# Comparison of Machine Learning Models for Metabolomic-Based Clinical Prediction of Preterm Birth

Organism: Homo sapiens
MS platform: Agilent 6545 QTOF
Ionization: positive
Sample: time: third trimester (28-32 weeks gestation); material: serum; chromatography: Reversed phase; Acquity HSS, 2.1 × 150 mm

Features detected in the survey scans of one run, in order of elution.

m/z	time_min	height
124.007	3.37	1.0e3
391.130	3.37	9.7e2
432.208	3.37	9.2e2
183.101	3.37	8.3e2
201.043	3.37	6.9e2
329.089	3.37	6.8e2
124.990	3.37	6.5e2
89.530	3.37	6.5e2
385.113	3.37	6.2e2
133.046	3.37	6.1e2
109.064	3.38	1.8e3
485.357	3.38	1.3e3
293.090	3.38	9.4e2
349.138	3.38	6.2e2
139.073	3.38	6.0e2
97.991	3.38	5.9e2
229.104	3.38	4.0e3
243.182	3.38	3.6e3
334.172	3.38	1.5e3
367.182	3.38	1.4e3
219.074	3.38	5.9e2
211.143	3.39	1.6e3
241.068	3.39	1.5e3
110.011	3.39	7.7e2
237.073	3.39	7.5e2
395.177	3.39	1.8e3
202.107	3.39	1.4e3
255.120	3.39	8.7e2
321.141	3.40	2.3e3
202.047	3.40	1.4e3
163.034	3.40	1.2e3
265.114	3.40	7.5e2
298.095	3.40	6.9e2
120.080	3.40	1.5e3
184.097	3.40	9.7e2
178.084	3.40	9.0e2
282.131	3.40	8.8e2
409.192	3.40	7.7e2
175.096	3.40	6.4e2
189.123	3.41	8.8e2
239.147	3.41	3.4e3
293.146	3.41	3.2e3
225.121	3.41	2.7e3
256.174	3.41	9.8e2
287.145	3.41	6.8e2
223.143	3.42	2.1e3
139.051	3.42	1.9e3
323.099	3.42	1.2e3
203.027	3.42	7.0e2
201.109	3.43	2.3e3
319.161	3.43	1.6e3
208.094	3.43	1.1e3
294.136	3.43	1.0e3
285.149	3.43	1.0e3
102.091	3.43	6.8e2
107.541	3.43	6.0e2
135.101	3.44	4.2e3
111.044	3.44	3.5e3
569.291	3.44	2.6e3
219.053	3.44	1.5e3
104.518	3.44	9.7e2
181.072	3.44	4.1e3
173.018	3.44	2.9e3
144.101	3.44	1.2e3
87.028	3.44	7.9e2
208.028	3.44	7.3e2
73.064	3.44	6.5e2
130.028	3.44	5.9e2
167.001	3.45	3.1e3
247.114	3.45	8.3e2
259.048	3.45	6.1e2
693.366	3.45	1.5e3
221.170	3.45	9.6e2
485.245	3.45	8.0e2
543.293	3.45	6.6e2
117.102	3.46	3.4e3
294.094	3.46	1.1e3
462.219	3.46	6.3e2
267.132	3.46	1.9e3
160.076	3.46	1.3e3
271.078	3.46	6.9e2
200.128	3.47	4.8e3
379.182	3.47	4.0e3
275.109	3.47	3.3e3
409.186	3.47	3.3e3
130.065	3.47	2.6e3
390.198	3.47	2.4e3
117.057	3.47	1.3e3
302.147	3.47	1.0e3
91.054	3.47	9.1e2
115.054	3.47	8.7e2
596.312	3.47	7.5e2
257.098	3.47	3.2e3
143.072	3.47	2.1e3
249.060	3.47	1.8e3
287.109	3.47	1.8e3
394.232	3.47	1.6e3
142.065	3.47	1.3e3
289.048	3.47	8.9e2
492.230	3.47	7.1e2
122.026	3.47	6.0e2
266.099	3.48	3.2e3
195.063	3.48	1.3e3
255.122	3.48	7.6e2
276.118	3.48	7.1e2
420.209	3.48	7.0e2
306.038	3.48	6.6e2
431.224	3.49	2.7e3
119.068	3.49	9.8e2
432.220	3.49	6.5e2
271.114	3.50	3.2e3
301.125	3.50	1.2e3
217.067	3.50	1.0e3
515.282	3.50	1.0e3
152.070	3.50	7.8e2
219.110	3.50	4.1e3
464.235	3.50	2.4e3
346.181	3.50	1.6e3
237.109	3.50	1.3e3
161.065	3.50	1.1e3
235.105	3.50	1.1e3
372.188	3.51	2.8e3
299.111	3.51	7.1e2
338.133	3.51	6.1e2
289.124	3.51	2.8e3
200.090	3.51	2.0e3
197.128	3.51	7.3e2
279.169	3.51	6.8e2
172.052	3.52	1.0e3
321.150	3.52	7.8e2
208.133	3.52	6.2e2
255.131	3.52	1.0e3
259.114	3.53	1.5e3
199.156	3.53	7.6e2
194.083	3.53	7.0e2
236.128	3.54	3.3e3
173.107	3.54	1.9e3
284.159	3.54	9.8e2
96.080	3.54	7.1e2
167.031	3.54	6.3e2
445.240	3.54	3.2e3
185.114	3.54	1.0e3
189.123	3.55	2.0e3
315.140	3.55	1.4e3
115.075	3.55	1.4e3
177.050	3.55	1.1e3
253.154	3.55	1.0e3
602.312	3.55	7.9e2
309.180	3.55	7.3e2
506.245	3.55	4.6e3
102.091	3.55	1.0e3
240.121	3.56	1.3e3
337.172	3.56	7.8e2
404.214	3.56	2.2e3
238.106	3.56	1.7e3
575.303	3.56	7.4e2
131.036	3.57	3.2e3
189.013	3.57	1.2e3
193.045	3.57	1.1e3
138.091	3.57	9.0e2
240.159	3.57	6.1e2
299.145	3.58	3.3e3
261.064	3.58	3.1e3
582.298	3.58	2.7e3
226.015	3.58	2.2e3
210.044	3.58	2.2e3
96.520	3.58	2.1e3
97.991	3.58	1.1e3
215.023	3.58	1.0e3
260.011	3.58	8.7e2
391.127	3.58	6.3e2
261.143	3.59	4.6e3
151.032	3.59	3.0e3
56.049	3.59	2.3e3
273.156	3.59	1.8e3
285.124	3.59	1.3e3
543.289	3.59	1.3e3
195.149	3.59	1.2e3
215.076	3.59	1.2e3
479.122	3.59	1.1e3
321.061	3.59	1.1e3
106.027	3.59	7.3e2
473.104	3.59	6.6e2
85.012	3.59	6.4e2
412.055	3.59	6.0e2
103.590	3.59	4.7e3
432.209	3.59	2.4e3
126.593	3.59	1.7e3
148.112	3.59	1.7e3
95.049	3.59	8.9e2
291.133	3.59	7.0e2
165.138	3.60	1.6e3
410.227	3.60	1.1e3
448.239	3.60	1.0e3
56.964	3.60	7.0e2
345.150	3.60	3.8e3
418.227	3.60	1.6e3
693.366	3.60	1.1e3
298.125	3.60	7.2e2
180.063	3.60	7.1e2
545.292	3.61	2.0e3
379.183	3.61	1.5e3
180.100	3.61	1.2e3
211.057	3.61	7.7e2
271.165	3.61	6.1e2
158.118	3.61	2.3e3
200.128	3.61	2.1e3
243.119	3.61	1.5e3
154.084	3.61	7.4e2
275.136	3.61	6.2e2
182.080	3.62	3.3e3
617.313	3.62	1.6e3
132.102	3.62	9.6e2
263.080	3.62	8.4e2
478.250	3.63	2.0e3
208.094	3.63	1.1e3
216.123	3.63	8.9e2
168.100	3.63	8.7e2
515.282	3.63	6.9e2
227.124	3.63	5.9e2
259.079	3.63	1.3e3
194.079	3.63	9.0e2
142.158	3.63	8.2e2
189.123	3.64	3.5e3
467.175	3.64	2.0e3
437.224	3.65	7.0e2
228.133	3.65	7.0e2
369.199	3.66	5.9e2
185.105	3.66	1.3e3
245.099	3.67	2.2e3
198.083	3.67	2.6e3
208.133	3.67	1.9e3
413.214	3.67	1.3e3
133.064	3.67	7.4e2
171.099	3.67	6.5e2
357.210	3.67	6.5e2
282.100	3.67	6.0e2
198.044	3.68	3.8e3
117.549	3.68	2.3e3
125.535	3.68	7.4e2
153.578	3.68	6.5e2
197.128	3.68	6.4e2
234.110	3.68	6.4e2
96.080	3.68	8.4e2
76.523	3.68	6.9e2
256.153	3.69	1.7e3
219.083	3.69	6.9e2
303.140	3.70	3.1e3
158.096	3.70	1.9e3
222.074	3.70	1.5e3
283.166	3.70	1.5e3
108.044	3.70	9.1e2
184.097	3.70	1.5e3
344.156	3.70	7.8e2
255.170	3.71	2.2e3
196.102	3.71	6.0e2
300.200	3.71	5.9e2
137.559	3.72	1.1e3
287.159	3.72	9.6e2
265.154	3.72	7.9e2
161.064	3.72	7.7e2
259.114	3.72	3.8e3
217.098	3.72	3.4e3
209.137	3.72	1.4e3
122.545	3.72	8.5e2
136.046	3.73	1.6e3
297.130	3.73	1.6e3
167.077	3.73	8.9e2
109.516	3.73	8.2e2
200.164	3.73	8.1e2
244.091	3.73	6.3e2
230.106	3.73	4.6e3
160.064	3.73	4.1e3
81.017	3.73	4.0e3
130.030	3.73	2.7e3
102.032	3.73	2.4e3
206.088	3.73	2.0e3
99.080	3.73	1.4e3
142.555	3.73	1.1e3
151.059	3.73	9.8e2
216.607	3.73	7.9e2
107.966	3.73	7.8e2
365.126	3.73	7.1e2
464.235	3.73	6.4e2
110.535	3.74	2.6e3
249.070	3.74	2.0e3
242.032	3.74	1.3e3
187.096	3.74	1.2e3
192.072	3.74	1.2e3
300.147	3.74	9.7e2
243.054	3.74	8.7e2
131.551	3.74	8.1e2
383.136	3.74	7.8e2
90.022	3.74	7.3e2
335.157	3.74	7.2e2
241.015	3.74	6.4e2
271.051	3.74	6.3e2
281.174	3.74	6.1e2
365.175	3.74	6.1e2
188.563	3.74	6.0e2
169.086	3.75	2.2e3
151.076	3.75	1.2e3
205.106	3.75	1.0e3
127.041	3.75	8.8e2
653.361	3.75	1.1e3
114.055	3.75	1.0e3
304.114	3.75	6.0e2
200.089	3.76	1.1e3
252.133	3.76	2.5e3
207.063	3.76	2.2e3
193.094	3.76	1.6e3
159.112	3.77	2.4e3
245.099	3.78	2.8e3
129.102	3.78	1.7e3
330.178	3.78	1.6e3
215.150	3.78	7.7e2
233.126	3.78	2.9e3
319.134	3.78	2.1e3
180.099	3.79	3.3e3
359.166	3.79	2.4e3
155.107	3.79	1.6e3
140.107	3.79	1.5e3
283.164	3.79	1.2e3
190.084	3.79	1.0e3
269.138	3.79	7.9e2
185.079	3.80	4.9e3
239.088	3.81	2.3e3
617.313	3.81	1.3e3
133.538	3.81	8.6e2
239.138	3.81	6.2e2
464.235	3.82	7.6e2
315.482	3.82	6.8e2
171.112	3.82	4.7e3
430.229	3.82	3.4e3
178.083	3.82	2.9e3
271.114	3.82	2.4e3
165.091	3.82	6.1e2
144.102	3.83	2.9e3
193.084	3.83	2.5e3
125.107	3.83	1.8e3
229.104	3.83	4.1e3
545.292	3.83	3.2e3
243.083	3.83	2.1e3
315.146	3.83	1.0e3
139.075	3.83	1.0e3
167.068	3.83	6.4e2
248.127	3.84	1.0e3
146.059	3.84	9.0e2
160.169	3.84	8.0e2
243.119	3.85	3.5e3
97.065	3.85	1.0e3
290.159	3.85	9.6e2
245.135	3.85	7.6e2
174.149	3.86	7.8e2
229.140	3.86	6.2e2
181.084	3.86	4.0e3
294.132	3.86	4.0e3
111.080	3.86	1.5e3
505.300	3.86	9.4e2
483.256	3.87	1.6e3
556.309	3.87	7.6e2
575.303	3.87	6.6e2
215.089	3.88	2.9e3
307.127	3.88	1.5e3
185.115	3.88	1.4e3
225.073	3.88	2.9e3
168.019	3.88	7.7e2
236.090	3.88	7.4e2
524.282	3.88	6.9e2
285.129	3.89	1.7e3
202.180	3.89	1.0e3
196.095	3.89	1.8e3
309.180	3.89	9.0e2
171.065	3.90	2.7e3
138.091	3.90	2.4e3
257.135	3.90	1.5e3
215.027	3.90	9.6e2
125.523	3.90	8.7e2
256.024	3.90	8.4e2
529.293	3.91	8.9e2
273.064	3.91	7.6e2
310.127	3.91	6.1e2
134.546	3.91	8.6e2
233.126	3.92	2.1e3
258.206	3.92	2.0e3
191.044	3.92	8.9e2
446.225	3.92	6.6e2
359.166	3.92	3.0e3
199.058	3.92	2.5e3
330.177	3.92	1.5e3
301.125	3.92	1.2e3
240.158	3.92	7.8e2
179.127	3.93	1.4e3
804.433	3.93	5.9e2
246.169	3.93	4.5e3
374.203	3.93	3.9e3
404.214	3.93	2.2e3
295.132	3.93	1.9e3
283.114	3.93	1.6e3
208.094	3.93	1.4e3
